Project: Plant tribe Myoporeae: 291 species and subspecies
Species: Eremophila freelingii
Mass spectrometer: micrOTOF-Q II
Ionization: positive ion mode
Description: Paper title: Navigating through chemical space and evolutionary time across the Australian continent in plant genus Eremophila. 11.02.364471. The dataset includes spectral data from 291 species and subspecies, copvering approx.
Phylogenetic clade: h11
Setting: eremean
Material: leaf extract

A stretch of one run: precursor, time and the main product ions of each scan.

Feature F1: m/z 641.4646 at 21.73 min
         m/z       I(rel)
=========================
     109.100            8
     123.116            7
     135.115            8
     149.133            7
     161.132            6
     163.148            6
     201.160           11
     257.223            6
     267.212            8
     285.220           25
     303.231          100
     304.235           19
     321.241           16
     641.471           20

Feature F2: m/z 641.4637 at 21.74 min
         m/z       I(rel)
=========================
     109.101            8
     123.117            5
     135.115            7
     137.131            5
     149.132            8
     179.147            5
     201.166            5
     267.208            9
     285.220           23
     286.222            6
     303.229          100
     304.234           26
     321.241           16
     322.239            5

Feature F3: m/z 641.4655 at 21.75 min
         m/z       I(rel)
=========================
     109.102            9
     121.102            6
     135.116            7
     149.130            9
     161.133            7
     163.146            6
     179.143            6
     201.167            8
     267.211            8
     285.222           20
     286.220            7
     303.231          100
     304.234           24
     321.241           13

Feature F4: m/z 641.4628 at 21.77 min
         m/z       I(rel)
=========================
      95.087            6
     109.099            8
     121.099            8
     135.115           10
     149.131            8
     201.165            9
     247.168            7
     267.209            8
     285.218           24
     286.226            6
     303.230          100
     304.234           21
     321.238           15
     641.472           22

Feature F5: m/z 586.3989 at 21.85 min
         m/z       I(rel)
=========================
      93.071           12
     107.084           11
     123.079           11
     135.116           81
     145.100           23
     147.079           13
     187.148           10
     203.142           25
     231.137          100
     232.138           12
     233.154           11
     285.224           14
     303.233           59
     304.231           21

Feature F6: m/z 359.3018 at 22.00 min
         m/z       I(rel)
=========================
      67.051           13
      69.067           13
      71.084          100
      81.069           26
      83.083           27
      85.101           48
      95.085           60
      96.088           10
      97.101           25
     109.101           20
     111.116           18
     123.115           20
     267.263           19
     341.299           16

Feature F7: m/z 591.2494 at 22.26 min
         m/z       I(rel)
=========================
     285.259          100
     313.276           86
     314.267           83
     435.834           85

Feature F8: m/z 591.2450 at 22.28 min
         m/z       I(rel)
=========================
     119.084          100
     147.116           88
     213.170           66
     288.140           64
     313.262           82
     333.246           75
     343.184           66
     459.230           74

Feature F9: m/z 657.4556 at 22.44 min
         m/z       I(rel)
=========================
     201.160           17
     255.212           24
     257.220           17
     285.219           50
     301.215           66
     302.216           18
     303.231          100
     304.236           24
     319.224           67
     320.229           22
     321.240           25
     337.237           16
     639.455           80
     640.459           34

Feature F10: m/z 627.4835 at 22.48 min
         m/z       I(rel)
=========================
      81.069           17
      95.083           25
     109.103           22
     123.116           23
     135.116           19
     149.133           26
     175.147           29
     255.208           33
     273.219           29
     283.201           19
     301.214          100
     302.223           28
     319.226           98
     320.230           17

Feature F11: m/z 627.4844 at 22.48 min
         m/z       I(rel)
=========================
      95.083           17
     107.083           12
     109.103           24
     123.116           14
     135.118           17
     149.133           22
     163.146           21
     255.206           22
     273.216           28
     283.202           13
     301.213           77
     302.220           11
     319.227          100
     320.225           18

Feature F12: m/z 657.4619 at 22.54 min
         m/z       I(rel)
=========================
     201.161           16
     273.224           12
     283.203           21
     285.219           16
     301.214           72
     302.226           12
     303.230           56
     319.224          100
     320.225           17
     321.237           15
     621.443           20
     622.441           13
     639.447           57
     640.478           26

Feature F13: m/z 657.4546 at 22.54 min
         m/z       I(rel)
=========================
     109.098           16
     149.133           19
     273.217           16
     285.220           36
     301.216           68
     303.231          100
     304.230           25
     319.227           99
     320.227           16
     321.240           26
     621.446           29
     622.443           16
     639.455           64
     640.463           40

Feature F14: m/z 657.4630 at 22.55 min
         m/z       I(rel)
=========================
     255.205           15
     283.201           17
     285.222           22
     301.215           73
     303.229           96
     304.236           20
     319.227          100
     320.236           19
     321.240           32
     621.439           23
     622.447           15
     622.482           17
     639.456           58
     640.452           33

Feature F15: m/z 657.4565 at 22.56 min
         m/z       I(rel)
=========================
     255.213           10
     273.219           12
     283.215           11
     285.225           23
     301.216           48
     303.231           59
     304.228           11
     319.227          100
     320.229           12
     321.239           23
     621.445           26
     622.449           11
     639.467           50
     640.465           22

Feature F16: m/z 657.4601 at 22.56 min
         m/z       I(rel)
=========================
     273.219           16
     283.199           19
     285.221           25
     301.214           62
     302.215           26
     303.232           57
     304.238           19
     319.227          100
     320.228           18
     321.241           22
     621.446           30
     622.460           18
     639.456           54
     640.467           35

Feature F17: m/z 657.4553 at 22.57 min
         m/z       I(rel)
=========================
     255.210           19
     273.217           16
     285.219           30
     301.216           64
     303.231           90
     304.233           23
     319.226          100
     320.223           33
     321.237           32
     621.446           29
     622.441           21
     639.464           60
     640.462           37
     641.456           17

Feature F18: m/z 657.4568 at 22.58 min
         m/z       I(rel)
=========================
     177.122           18
     283.199           20
     285.220           33
     301.214           74
     302.221           23
     303.229          100
     304.238           21
     319.227           85
     320.230           22
     321.239           31
     621.453           38
     622.459           14
     639.457           74
     640.455           42

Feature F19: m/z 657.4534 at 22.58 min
         m/z       I(rel)
=========================
     109.102           14
     273.229           13
     283.204           18
     285.222           23
     301.214           58
     302.217           15
     303.229           81
     319.224          100
     320.236           13
     321.242           22
     621.447           22
     622.451           15
     639.460           41
     640.464           25

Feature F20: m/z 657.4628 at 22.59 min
         m/z       I(rel)
=========================
     283.203           17
     285.222           29
     301.214           75
     302.221           23
     303.230          100
     304.232           28
     319.226           90
     320.228           28
     321.240           36
     337.232           16
     621.449           40
     622.446           23
     639.457           79
     640.459           35

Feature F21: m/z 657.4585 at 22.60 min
         m/z       I(rel)
=========================
     255.205           18
     273.217           21
     283.202           22
     285.221           27
     301.213           82
     303.229           93
     304.230           20
     319.227           84
     320.230           27
     321.238           37
     621.434           27
     622.451           23
     639.457          100
     640.471           49

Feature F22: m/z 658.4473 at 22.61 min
         m/z       I(rel)
=========================
     201.164           16
     273.219           18
     283.206           24
     285.220           26
     301.217           73
     302.217           16
     303.231          100
     304.237           16
     319.227           92
     320.228           30
     321.242           26
     621.458           25
     639.456           68
     640.452           33

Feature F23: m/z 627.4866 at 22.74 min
         m/z       I(rel)
=========================
      81.068           12
      95.087           14
     109.101           26
     121.102           16
     135.115           13
     149.129           19
     177.161           13
     255.214           25
     273.218           23
     283.203           16
     301.214          100
     302.219           14
     319.225           68
     320.228           16

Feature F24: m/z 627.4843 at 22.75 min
         m/z       I(rel)
=========================
      81.070           13
      95.084           12
     109.099           21
     121.104           14
     123.116           20
     135.120           14
     175.147           12
     255.208           32
     273.221           23
     273.252           17
     301.215          100
     302.217           24
     319.226           83
     320.226           23

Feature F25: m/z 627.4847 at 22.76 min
         m/z       I(rel)
=========================
      81.071           12
      95.083           12
     109.102           19
     121.100           13
     135.117           13
     149.131           14
     175.151           16
     255.209           21
     273.219           30
     273.259           20
     301.213          100
     302.217           22
     319.227           74
     320.238           13

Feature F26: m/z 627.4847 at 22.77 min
         m/z       I(rel)
=========================
      95.083           12
     109.102           13
     123.118           10
     135.115           10
     149.133           12
     163.145           10
     175.149           13
     255.209           16
     273.224           14
     283.207           12
     301.214          100
     302.217           19
     319.225           59
     320.235           17

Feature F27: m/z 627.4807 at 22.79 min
         m/z       I(rel)
=========================
      95.084           25
     109.103           17
     121.101           15
     135.113           20
     149.131           16
     175.145           18
     255.211           25
     257.228           19
     273.217           35
     283.202           17
     301.214          100
     302.225           28
     319.226           87
     320.226           23

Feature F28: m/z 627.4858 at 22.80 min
         m/z       I(rel)
=========================
      95.086           13
     109.100           17
     123.112           11
     149.133           18
     163.146           11
     175.149           11
     255.213           19
     257.225           10
     273.228           24
     283.203           21
     301.215          100
     302.219           21
     319.227           58
     320.228           15

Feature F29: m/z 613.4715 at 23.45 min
         m/z       I(rel)
=========================
      67.050            6
     109.102            9
     119.897            5
     149.134            8
     251.219            5
     259.208            6
     261.222           17
     297.242            6
     301.260            6
     333.248            6
     335.252           18
     595.472           16
     596.479            6
     613.478          100

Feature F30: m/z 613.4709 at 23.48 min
         m/z       I(rel)
=========================
      93.067            7
     145.103            6
     161.136            6
     243.205            7
     259.199           11
     261.220           10
     333.243            8
     335.257           25
     337.270            9
     521.427            6
     595.473           13
     596.468            9
     597.464            5
     613.480          100

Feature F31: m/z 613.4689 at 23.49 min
         m/z       I(rel)
=========================
     109.098            5
     123.116            9
     135.118            5
     136.115            5
     147.119            7
     259.205            9
     261.228            5
     333.240            8
     335.259           24
     336.265            6
     337.292            8
     539.460            5
     595.470           17
     613.478          100

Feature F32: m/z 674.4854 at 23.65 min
         m/z       I(rel)
=========================
      95.086           10
     151.107            7
     165.093            7
     199.150            6
     285.214           11
     301.215           15
     303.233           30
     304.245            9
     319.228           50
     320.244           13
     321.237           13
     639.454          100
     640.465           62
     641.475           11

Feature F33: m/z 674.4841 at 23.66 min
         m/z       I(rel)
=========================
     175.151            5
     213.191            6
     273.211            8
     274.212            6
     285.223            9
     301.216           21
     303.232           36
     319.224           55
     320.226           17
     321.242           10
     337.253            5
     639.457          100
     640.464           49
     641.462           15

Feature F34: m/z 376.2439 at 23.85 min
         m/z       I(rel)
=========================
     209.126           73
     218.126           32
     292.195           96
     293.184          100
     294.225           28
     302.181           80
     303.184           33

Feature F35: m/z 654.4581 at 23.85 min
         m/z       I(rel)
=========================
     109.101            9
     179.140           10
     201.160           19
     243.137           10
     267.212            9
     285.223           28
     299.198           52
     300.201           17
     303.228           42
     304.231           14
     317.209           35
     619.425          100
     620.440           44
     621.436           17

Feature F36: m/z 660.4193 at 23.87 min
         m/z       I(rel)
=========================
     101.068           10
     157.094            7
     303.225           17
     343.241            8
     375.184            9
     607.449            8
     626.464           12
     660.427          100

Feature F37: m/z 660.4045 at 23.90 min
         m/z       I(rel)
=========================
     303.231           84
     381.120          100
     381.181           60

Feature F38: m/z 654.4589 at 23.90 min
         m/z       I(rel)
=========================
     163.113            9
     177.089            9
     179.141            9
     267.207            9
     285.221           22
     286.215           11
     299.197           70
     300.202           12
     303.230           53
     304.235           14
     317.217           26
     619.437          100
     620.433           53
     621.446           10

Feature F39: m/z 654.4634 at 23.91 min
         m/z       I(rel)
=========================
     135.116           14
     191.105           14
     201.164           21
     219.135           12
     285.217           29
     299.196           66
     300.205           28
     301.219           10
     303.231           70
     304.233           17
     317.209           47
     318.209           16
     619.432          100
     620.431           72

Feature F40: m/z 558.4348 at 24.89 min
         m/z       I(rel)
=========================
      83.051            7
     109.099            6
     135.121            6
     201.163           14
     203.176           16
     219.222            7
     221.172            7
     267.210           11
     285.228           24
     286.219            8
     303.233          100
     304.230           31
     321.237           51
     322.248           17

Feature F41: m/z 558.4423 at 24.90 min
         m/z       I(rel)
=========================
     123.122            5
     159.111            6
     201.164           14
     203.171           14
     219.170            6
     220.177            5
     267.208           12
     285.223           19
     286.226            6
     303.230          100
     304.233           24
     321.238           41
     322.254           13
     343.226            8

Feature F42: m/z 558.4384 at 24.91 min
         m/z       I(rel)
=========================
      95.084            5
     109.101            5
     121.102            4
     149.126            4
     201.165           11
     203.177            9
     219.177            5
     267.205           14
     285.222           29
     286.227            4
     303.230          100
     304.233           27
     321.239           40
     322.250            8

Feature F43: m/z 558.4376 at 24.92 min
         m/z       I(rel)
=========================
     147.114            7
     201.161           10
     203.180            8
     219.178            4
     267.206           10
     285.222           22
     286.226            6
     303.230          100
     304.228           24
     321.243           31
     322.246            7

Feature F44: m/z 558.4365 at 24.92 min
         m/z       I(rel)
=========================
     133.099            4
     201.162            8
     203.183            7
     267.206            9
     285.220           30
     303.230          100
     304.234           24
     321.240           44
     322.249            9

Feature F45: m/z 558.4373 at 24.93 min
         m/z       I(rel)
=========================
     201.165            8
     203.175            6
     267.208           10
     285.217           22
     286.218            7
     303.230          100
     304.237           17
     321.241           46
     322.241            8

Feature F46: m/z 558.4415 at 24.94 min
         m/z       I(rel)
=========================
     163.105            4
     201.160            8
     203.177            7
     267.211            7
     285.219           23
     286.223            4
     303.230          100
     304.236           18
     321.241           32
     322.246            8

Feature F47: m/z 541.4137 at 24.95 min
         m/z       I(rel)
=========================
      81.071            8
     109.106            9
     111.077            8
     123.113            9
     201.162           22
     203.176           12
     257.222            9
     267.214           13
     268.214            8
     285.220           48
     286.222           16
     303.230          100
     304.231           45
     321.249           16

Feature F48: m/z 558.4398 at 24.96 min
         m/z       I(rel)
=========================
     201.162           12
     203.176           11
     267.207           12
     268.216            5
     285.220           21
     286.224            8
     303.231          100
     304.234           24
     321.241           37
     322.246           13

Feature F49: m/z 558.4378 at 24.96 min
         m/z       I(rel)
=========================
     201.164            8
     203.177            7
     257.224            4
     267.211            7
     285.221           20
     286.223            8
     303.230          100
     304.233           20
     321.240           30
     322.247            8

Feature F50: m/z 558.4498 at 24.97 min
         m/z       I(rel)
=========================
     201.163           10
     219.176            6
     267.209            7
     285.219           25
     286.220            5
     303.231          100
     304.232           21
     321.242           39
     322.258            9

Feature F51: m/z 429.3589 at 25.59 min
         m/z       I(rel)
=========================
      57.069            5
      85.106            6
     111.114            6
     149.098            9
     163.111            9
     165.088          100
     166.097           10
     191.108           17
     205.120           11
     206.118            5
     220.242            5
     345.278            5
     411.366            5
